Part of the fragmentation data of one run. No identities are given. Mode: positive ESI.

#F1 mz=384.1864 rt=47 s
{"peak_mz": [353.2595,252.0727,234.0627,222.1111,206.0679,195.9065,188.0569,162.0775,141.0011,136.0623], "rel_int": [28,999,56,30,45,27,40,129,25,29]}

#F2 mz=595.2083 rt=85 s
{"peak_mz": [595.2083,577.1889,543.6082,445.1401,340.8142,335.0916,317.1174,317.0812,309.9381,299.0714,291.1014,289.9050,273.0911,248.0584,203.0340,185.0237,160.0281,142.0178,133.0641,124.0070,91.0489], "rel_int": [374,24,26,88,26,999,28,714,24,26,35,23,38,27,35,94,136,301,50,34,21]}

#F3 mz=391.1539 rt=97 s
{"peak_mz": [391.1547,373.1364,339.8380,331.1270,319.1361,229.1046,221.0661,206.0426,204.0637,197.0348,179.0562,179.0293,149.0237,116.9090], "rel_int": [999,37,7,10,218,38,34,74,56,7,10,8,114,6]}

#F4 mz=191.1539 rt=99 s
{"peak_mz": [191.1527,174.1274,167.9779,148.1121,147.8454,145.1008,139.9817], "rel_int": [608,66,63,999,42,60,54]}

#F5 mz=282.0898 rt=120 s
{"peak_mz": [282.0898,214.1165,207.0428,206.0392,205.0464,159.0105,158.0069,125.0907,124.0870,122.0707,120.0807,109.0478,108.0444,93.0529,92.0496], "rel_int": [999,77,485,483,37,187,237,245,268,11,27,124,154,21,13]}

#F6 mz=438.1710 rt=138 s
{"peak_mz": [438.1733,321.3413,317.1501,299.1386,289.1546,276.1235,271.1440,257.1281,244.1341,241.1430,229.1339,226.1226,166.0862,155.1072,152.0707,148.0760,136.0756,127.0387], "rel_int": [20,22,158,87,999,21,250,29,24,32,454,27,78,27,106,22,27,23]}

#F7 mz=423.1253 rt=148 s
{"peak_mz": [423.1223,413.9442,330.6961,275.1097,261.1091,246.1843,196.9536,137.0610,127.8714], "rel_int": [999,31,34,983,252,32,31,33,32]}

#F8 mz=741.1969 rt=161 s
{"peak_mz": [433.1149,415.1044,397.0928,379.0809,367.0818,361.0703,349.0707,337.0707,323.0909,313.0701,291.0862,283.0600,271.0606,204.0656,165.0548,159.0417,147.0442,119.0492], "rel_int": [86,116,79,80,128,41,23,202,43,417,70,259,24,77,46,64,999,64]}

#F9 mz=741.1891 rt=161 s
{"peak_mz": [433.1149,415.1030,397.0920,379.0790,367.0816,361.0736,349.0701,337.0699,323.0915,322.1027,313.0705,309.0735,295.0594,291.0855,283.0596,271.0593,212.0916,204.0653,194.0816,165.0549,159.0417,147.0441,119.0492,91.0543], "rel_int": [133,78,80,89,78,32,41,229,36,25,425,21,26,79,296,25,25,27,27,21,115,999,44,20]}

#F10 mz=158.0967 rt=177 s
{"peak_mz": [158.0966,128.0957,125.0026,124.0951,106.9922,97.0078,83.1132,78.9973], "rel_int": [999,11,156,11,121,90,9,15]}

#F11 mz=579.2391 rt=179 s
{"peak_mz": [339.1099,321.0976,286.2552,195.0654,177.0548,145.0285,121.0646], "rel_int": [30,37,21,21,999,209,28]}

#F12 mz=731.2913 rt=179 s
{"peak_mz": [731.2894,699.2628,574.2160,542.1905,516.2108,514.1944,510.1637,498.1990,484.1847,483.1752,470.2054,389.1111,381.3516,377.1070,376.1064,367.1300,351.1316,350.1201,345.1237,339.1340,335.1022,331.1055,227.2415,180.0635], "rel_int": [244,251,364,999,697,222,28,123,49,85,46,97,22,25,26,95,131,24,29,90,26,28,24,46]}

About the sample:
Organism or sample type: Cucumis melo
Mass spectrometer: Q Exactive
Study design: Melon plants were inoculated with Pseudomonas strains (1606, 3610, or both) or Bacbacillus FZB42 and compared with uninoculated controls. Metabolites were profiled in roots, stems, leaves and soil to see how bacterization alters the metabolome.
Material: root
Treatment: uninoculated control
Dataset: bacterized plants
